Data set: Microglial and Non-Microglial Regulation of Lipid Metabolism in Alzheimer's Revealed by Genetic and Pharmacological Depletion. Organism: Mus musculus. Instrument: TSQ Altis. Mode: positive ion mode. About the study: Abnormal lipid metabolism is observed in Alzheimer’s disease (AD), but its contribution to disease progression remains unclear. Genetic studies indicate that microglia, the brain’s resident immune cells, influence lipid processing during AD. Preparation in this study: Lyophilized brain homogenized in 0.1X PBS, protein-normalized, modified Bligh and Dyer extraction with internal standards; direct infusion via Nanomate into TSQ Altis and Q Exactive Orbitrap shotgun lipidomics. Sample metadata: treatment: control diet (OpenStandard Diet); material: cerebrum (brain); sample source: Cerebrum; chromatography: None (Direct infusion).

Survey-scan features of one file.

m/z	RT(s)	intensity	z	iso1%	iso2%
885.6	347	3.4e5	-	-	-
929.3	347	2.7e5	-	-	-
721.5	348	4.4e5	-	-	-
903.6	348	3.2e5	-	-	-
924.9	348	3.0e5	-	-	-
946.1	348	3.0e5	-	-	-
982.7	348	2.8e5	-	-	-
890.0	348	2.8e5	-	-	-
941.6	349	3.2e5	-	-	-
659.5	349	2.8e5	-	-	-
730.6	349	9.2e5	-	-	-
990.0	349	3.1e5	1	85	-
949.6	349	2.8e5	-	-	-
689.8	350	2.9e5	-	-	-
869.6	351	4.3e5	-	-	-
687.7	351	4.0e5	-	-	-
895.9	351	3.7e5	-	-	-
667.4	351	3.5e5	-	-	-
933.3	351	2.9e5	-	-	-
950.8	351	2.8e5	-	-	-
900.3	352	4.0e5	-	-	-
972.1	353	2.9e5	-	-	-
941.2	353	2.8e5	-	-	-
959.7	353	2.8e5	-	-	-
750.9	354	6.7e5	-	-	-
963.9	354	2.8e5	-	-	-
688.5	354	4.8e5	-	-	-
827.3	354	4.8e5	-	-	-
969.2	354	2.9e5	-	-	-
945.7	354	2.9e5	-	-	-
896.7	355	4.3e5	1	90	-
885.3	355	3.0e5	-	-	-
937.7	355	2.9e5	-	-	-
891.7	356	3.1e5	-	-	-
874.1	356	3.0e5	-	-	-
925.8	356	3.0e5	-	-	-
750.4	357	1.1e6	-	-	-
731.9	357	7.0e5	-	-	-
861.1	357	3.5e5	-	-	-
877.5	357	3.3e5	-	-	-
960.8	357	2.8e5	-	-	-
913.8	358	6.5e5	-	-	-
870.1	358	4.0e5	-	-	-
876.6	358	3.5e5	-	-	-
654.4	358	3.4e5	-	-	-
919.3	358	3.2e5	-	-	-
911.3	358	3.1e5	-	-	-
923.2	358	2.9e5	-	-	-
986.6	358	2.7e5	-	-	-
717.6	358	5.1e5	-	-	-
990.8	358	3.1e5	-	-	-
687.2	359	4.0e5	-	-	-
691.2	359	3.6e5	-	-	-
872.6	359	3.5e5	-	-	-
990.0	359	2.9e5	-	-	-
864.9	359	2.8e5	-	-	-
987.5	359	2.7e5	-	-	-
959.1	359	2.7e5	-	-	-
729.5	360	4.2e5	-	-	-
603.8	360	3.0e5	-	-	-
968.5	360	3.0e5	-	-	-
890.6	361	3.4e5	-	-	-
997.3	361	3.0e5	-	-	-
893.3	361	3.0e5	-	-	-
751.0	362	6.5e5	-	-	-
714.8	362	2.7e5	-	-	-
746.3	362	1.4e6	-	-	-
651.5	362	3.9e5	-	-	-
969.8	362	3.5e5	1	84	-
718.2	362	3.0e5	-	-	-
975.7	362	2.7e5	-	-	-
603.3	363	2.9e5	-	-	-
908.3	363	2.7e5	-	-	-
751.4	364	8.1e5	-	-	-
861.6	364	4.3e5	-	-	-
899.3	364	4.0e5	-	-	-
918.8	364	2.9e5	-	-	-
717.3	365	3.0e5	-	-	-
927.9	365	3.0e5	-	-	-
961.7	366	3.4e5	-	-	-
942.6	366	3.4e5	-	-	-
702.3	366	3.3e5	-	-	-
905.6	366	3.6e5	-	-	-
703.1	366	3.0e5	-	-	-
873.3	366	2.8e5	-	-	-
949.5	366	2.7e5	1	93	-
968.1	367	3.0e5	-	-	-
995.1	367	2.8e5	-	-	-
912.7	368	3.3e5	-	-	-
939.6	368	3.2e5	-	-	-
936.3	368	3.0e5	-	-	-
962.6	368	2.9e5	-	-	-
892.5	369	3.3e5	-	-	-
960.3	369	3.3e5	1	61	-
889.5	369	3.1e5	-	-	-
940.3	369	3.0e5	-	-	-
983.9	369	2.9e5	-	-	-
979.9	369	2.8e5	-	-	-
631.3	370	4.3e5	-	-	-
930.1	370	3.0e5	-	-	-
718.2	370	3.2e5	-	-	-
731.9	371	4.7e5	-	-	-
910.4	371	3.2e5	-	-	-
621.1	371	2.9e5	-	-	-
941.6	371	2.9e5	-	-	-
702.5	372	3.3e5	-	-	-
645.4	372	3.2e5	-	-	-
969.3	372	2.9e5	-	-	-
946.6	372	2.8e5	-	-	-
914.1	373	5.4e5	-	-	-
629.5	373	4.2e5	-	-	-
883.2	373	3.1e5	-	-	-
913.1	373	3.0e5	-	-	-
907.9	374	3.4e5	-	-	-
863.8	374	3.0e5	-	-	-
971.3	374	3.0e5	-	-	-
678.7	374	2.8e5	-	-	-
992.0	374	3.0e5	-	-	-
864.8	375	3.9e5	-	-	-
911.7	375	3.3e5	-	-	-
959.4	375	2.8e5	-	-	-
977.1	375	2.8e5	-	-	-
935.9	375	2.8e5	-	-	-
998.4	375	2.8e5	-	-	-
870.1	375	2.7e5	-	-	-
976.1	375	2.7e5	-	-	-
830.3	376	7.2e5	-	-	-
954.9	376	3.4e5	-	-	-
652.5	376	3.1e5	-	-	-
948.5	376	3.0e5	-	-	-
917.9	376	2.9e5	1	84	-
910.8	376	2.8e5	-	-	-
937.4	376	2.8e5	-	-	-
879.9	376	2.7e5	-	-	-
825.1	377	3.9e5	-	-	-
720.6	377	3.8e5	-	-	-
887.5	377	3.2e5	-	-	-
945.5	377	3.1e5	-	-	-
969.7	377	2.8e5	-	-	-
624.4	378	3.1e5	-	-	-
613.4	378	2.8e5	-	-	-
688.4	378	4.5e5	-	-	-
716.2	379	4.4e5	-	-	-
992.6	379	2.9e5	-	-	-
928.8	379	2.8e5	-	-	-
947.6	380	3.4e5	-	-	-
874.6	380	3.1e5	-	-	-
941.4	380	2.8e5	-	-	-
973.1	381	3.1e5	1	89	-
957.7	381	3.0e5	-	-	-
721.0	382	3.6e5	-	-	-
891.2	382	3.2e5	-	-	-
908.3	382	2.9e5	-	-	-
746.3	382	1.2e6	-	-	-
915.3	382	3.0e5	-	-	-
920.7	382	2.9e5	-	-	-
868.3	383	3.2e5	-	-	-
920.3	383	3.0e5	-	-	-
926.9	383	3.0e5	-	-	-
648.4	383	2.9e5	-	-	-
991.7	383	2.7e5	-	-	-
645.6	384	3.2e5	-	-	-
934.2	384	3.1e5	-	-	-
995.5	384	2.8e5	-	-	-
923.5	384	2.8e5	-	-	-
715.7	385	3.1e5	-	-	-
944.5	385	3.1e5	-	-	-
901.6	386	3.3e5	-	-	-
936.6	386	3.2e5	-	-	-
905.4	386	2.9e5	-	-	-
942.2	386	2.8e5	-	-	-
724.4	386	2.4e6	-	-	-
689.0	386	3.5e5	-	-	-
976.6	386	2.8e5	-	-	-
964.0	386	2.7e5	1	95	-
895.3	387	3.6e5	-	-	-
603.8	387	3.0e5	-	-	-
951.3	387	2.9e5	-	-	-
938.3	387	2.9e5	-	-	-
945.0	387	2.8e5	-	-	-
677.5	387	2.8e5	-	-	-
647.5	387	2.7e5	-	-	-
745.5	388	5.5e5	-	-	-
926.6	388	3.0e5	1	90	-
975.0	388	2.8e5	-	-	-
885.9	388	2.7e5	-	-	-
971.5	389	3.2e5	-	-	-
940.5	389	3.0e5	-	-	-
721.2	389	2.9e5	-	-	-
826.4	390	5.3e5	-	-	-
955.8	390	2.7e5	1	87	-
601.4	390	4.2e5	-	-	-
959.9	390	2.9e5	-	-	-
727.3	391	4.2e5	-	-	-
896.1	391	3.4e5	-	-	-
894.5	391	3.3e5	-	-	-
980.5	391	3.1e5	-	-	-
923.9	391	2.7e5	-	-	-
882.0	392	3.0e5	-	-	-
933.7	392	3.0e5	-	-	-
